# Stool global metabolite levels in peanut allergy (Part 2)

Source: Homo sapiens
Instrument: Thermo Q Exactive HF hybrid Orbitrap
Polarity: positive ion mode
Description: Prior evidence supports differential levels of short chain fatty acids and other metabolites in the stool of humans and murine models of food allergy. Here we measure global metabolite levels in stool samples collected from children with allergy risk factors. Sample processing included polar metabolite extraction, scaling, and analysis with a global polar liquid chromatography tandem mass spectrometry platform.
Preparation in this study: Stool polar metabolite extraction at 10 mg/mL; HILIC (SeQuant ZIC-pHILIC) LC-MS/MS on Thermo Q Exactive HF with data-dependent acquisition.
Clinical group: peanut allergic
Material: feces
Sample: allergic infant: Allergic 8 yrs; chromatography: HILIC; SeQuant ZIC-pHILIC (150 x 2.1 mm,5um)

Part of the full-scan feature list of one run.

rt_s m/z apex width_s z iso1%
9 83.0611 1.8e6 11 1 2
13 100.0763 1.3e6 29 1 2
13 171.1494 7.7e5 94 1 4
14 114.0918 2.0e6 153 1 2
87 135.1018 9.0e5 148 1 3
123 144.9823 1.5e6 155 - -
144 128.9538 2.4e6 148 - -
156 212.0953 4.0e6 149 1 4
168 371.3161 7.3e6 13 1 14
168 388.3426 7.1e6 11 1 13
169 316.2851 5.2e6 13 1 8
169 299.2585 4.1e6 13 1 7
169 279.2323 1.7e6 15 1 9
169 385.3473 1.4e6 11 1 13
169 283.2637 7.9e5 13 1 6
171 174.1282 1.4e6 13 - -
174 295.2274 3.0e6 13 1 9
174 297.2430 1.5e6 15 1 10
174 318.3009 1.2e6 13 1 11
174 549.3459 1.1e6 13 1 23
174 259.1909 8.5e5 10 1 9
174 551.3611 8.0e5 15 1 27
177 387.1807 1.7e6 14 1 14
179 404.2074 1.0e7 14 1 13
179 223.0970 1.5e6 12 1 6
184 223.1697 1.2e6 24 - -
185 300.1598 5.5e6 12 1 9
185 593.3346 1.4e6 16 - -
185 241.1800 8.3e5 24 - -
188 199.1808 1.8e6 13 1 7
190 225.1963 2.9e6 12 1 8
190 408.3113 2.8e6 13 1 19
190 229.1372 2.5e6 11 1 10
190 591.3195 2.1e6 13 1 35
190 319.1657 1.1e6 10 1 14
190 250.1439 9.9e5 13 1 12
192 187.1266 4.2e6 12 1 5
192 216.1596 1.6e6 12 1 9
193 389.1625 4.2e6 14 1 14
193 212.1284 3.4e6 10 1 6
193 194.1178 1.4e6 12 - -
193 584.3593 7.7e5 16 2 52
195 213.1598 2.4e7 13 1 8
195 321.2173 9.2e6 11 1 11
195 337.2121 7.7e6 11 1 11
195 652.4116 8.9e5 16 1 33
197 171.1492 2.0e7 11 1 5
197 564.3589 1.9e6 13 1 22
197 608.3844 1.3e6 16 1 31
197 604.3523 1.0e6 15 1 32
197 560.3297 1.0e6 15 1 34
197 648.3799 9.5e5 16 1 31
197 672.4116 8.1e5 13 2 64
197 606.3714 7.9e5 15 2 45
197 692.4071 7.6e5 14 1 36
199 520.3333 2.1e6 13 1 21
199 399.2281 1.4e6 13 1 23
200 597.3640 1.4e8 15 1 31
200 476.3064 2.3e6 11 1 30
200 516.3032 9.6e5 15 - -
200 560.3266 8.9e5 15 1 38
200 357.2785 8.7e5 15 1 29
202 595.3495 2.0e8 13 1 37
202 410.3264 4.5e6 13 1 19
202 432.2806 2.6e6 12 1 15
202 411.3285 8.0e5 17 1 21
204 307.2015 2.0e8 12 1 18
204 305.1861 2.7e7 14 1 10
204 180.1019 7.0e6 14 1 8
204 593.3350 6.4e6 12 1 29
204 613.3950 2.8e6 8 - -
204 388.2540 2.1e6 12 1 15
204 221.0744 1.9e6 12 1 12
204 182.1177 1.4e6 10 - -
204 611.3797 1.2e6 12 1 35
204 303.1706 8.0e5 16 1 22
206 344.2278 2.4e6 10 1 13
206 216.1595 1.5e6 10 - -
209 245.1860 4.0e6 10 1 8
209 157.1339 8.6e5 8 - -
210 321.1811 2.6e7 10 1 10
210 300.2021 5.2e6 8 - -
210 339.1921 1.9e6 10 1 14
212 323.1968 8.5e6 10 1 9
212 256.1756 2.5e6 10 - -
212 611.3461 2.1e6 8 1 39
212 202.1441 2.0e6 13 1 8
212 209.1288 1.9e6 10 - -
212 613.3619 1.4e6 8 1 30
212 339.1907 1.3e6 16 1 20
212 347.2435 8.7e5 10 1 20
212 319.1655 8.0e5 12 1 16
214 309.1811 1.5e7 10 1 8
214 231.1707 6.6e6 13 1 5
214 307.1660 1.5e6 11 1 12
214 613.3582 1.2e6 10 1 35
214 645.3516 9.2e5 11 1 37
216 182.0815 1.6e6 20 1 9
218 325.1760 3.7e6 15 1 6
218 186.1127 2.1e6 27 - -
220 158.1177 1.3e7 17 1 5
220 372.2227 2.8e6 25 - -
220 239.1392 2.4e6 34 1 7
220 188.1284 2.0e6 38 - -
220 208.0971 1.5e6 22 - -
220 337.1857 1.1e6 27 1 14
225 185.1286 4.3e6 18 - -
225 136.0218 2.3e6 16 1 4
226 144.0480 2.3e6 13 1 4
226 195.1230 9.0e5 18 - -
228 114.0917 1.1e7 17 1 2
228 145.0973 1.9e6 15 1 3
228 309.0871 7.7e5 23 1 12
228 143.1182 7.6e5 14 - -
232 170.0749 1.4e6 15 - -
232 228.1233 1.3e6 52 - -
236 144.1021 3.6e6 19 1 4
237 212.0953 3.5e6 49 - -
239 132.1022 9.6e5 20 - -
239 175.1161 7.9e5 38 - -
243 210.1127 2.6e6 63 1 6
244 174.1126 1.5e7 43 - -
244 372.2230 1.0e6 10 - -
245 156.1022 2.8e6 30 - -
249 100.0762 4.9e7 19 1 6
249 183.1131 1.0e6 37 - -
256 181.0721 6.9e6 21 1 4
259 309.1816 7.7e5 12 - -
261 217.1549 2.7e6 46 1 6
261 191.0820 2.3e6 20 1 6
268 212.0951 3.5e6 17 - -
268 191.0848 2.8e6 23 1 5
269 181.0973 8.8e5 52 - -
271 131.0816 8.5e6 18 1 2
271 192.0690 2.1e6 44 1 3
272 248.1141 8.4e5 31 - -
272 88.0763 8.0e5 18 - -
273 89.0715 3.6e6 18 - -
275 191.0453 9.2e5 31 - -
279 144.9822 2.2e6 15 - -
284 214.1074 9.2e5 67 - -
285 200.0918 6.5e6 41 1 5
289 225.1233 7.2e6 46 - -
289 206.0847 9.6e5 41 1 8
292 168.1231 4.1e6 21 - -
293 160.0968 9.3e6 28 - -
293 151.0965 8.8e6 22 1 3
294 185.0809 2.1e6 34 1 7
295 203.1390 5.3e6 39 - -
299 127.0503 9.3e6 18 1 2
301 213.1234 2.5e6 34 - -
302 319.1360 1.2e7 31 1 5
302 69.0454 1.8e6 15 - -
302 97.0289 9.4e5 37 - -
305 279.1437 3.7e6 35 1 7
305 172.0969 2.7e6 35 1 5
305 182.0305 1.7e6 21 - -
306 314.1806 6.5e7 36 1 11
306 261.1332 1.0e6 31 - -
306 167.0817 9.5e5 72 1 8
307 143.0703 3.6e6 34 1 4
307 142.0977 1.7e6 20 1 6
311 226.1186 1.0e6 41 - -
314 113.0713 9.0e5 18 - -
315 116.0708 1.9e7 21 1 2
316 321.1516 1.8e7 36 1 4
316 316.1963 4.5e6 24 1 7
316 202.1801 1.7e6 28 1 8
320 322.1545 8.1e5 31 1 15
322 299.1698 4.5e7 33 1 8
322 199.1077 4.8e6 29 - -
322 184.0969 2.3e6 36 - -
322 195.1228 2.0e6 23 1 6
322 227.1026 1.6e6 44 1 8
322 240.1440 1.5e6 37 - -
322 212.0923 1.1e6 29 - -
326 183.0766 8.0e5 50 - -
331 233.1496 2.0e6 43 - -
331 124.0395 1.4e6 22 - -
331 148.0970 1.4e6 27 - -
331 241.1545 1.4e6 29 1 8
333 168.0656 4.8e6 18 1 4
333 240.0867 4.1e6 18 1 5
333 192.0689 3.7e6 29 1 4
333 196.0969 3.0e6 35 - -
338 158.0812 5.4e6 39 1 4
338 186.1238 3.1e6 17 - -
338 237.0870 2.6e6 22 1 5
338 185.0922 2.2e6 22 1 7
338 199.0828 1.8e6 22 - -
338 241.1182 1.1e6 38 1 9
338 146.0814 7.8e5 60 - -
339 133.0972 2.2e7 17 1 3
339 276.1077 9.7e6 27 1 4
339 216.1231 2.4e6 27 1 5
339 182.1026 8.0e5 15 - -
341 155.0815 6.8e6 34 1 4
341 156.0769 2.2e6 26 - -
341 201.0871 1.4e6 24 1 5
342 213.0982 5.9e6 28 - -
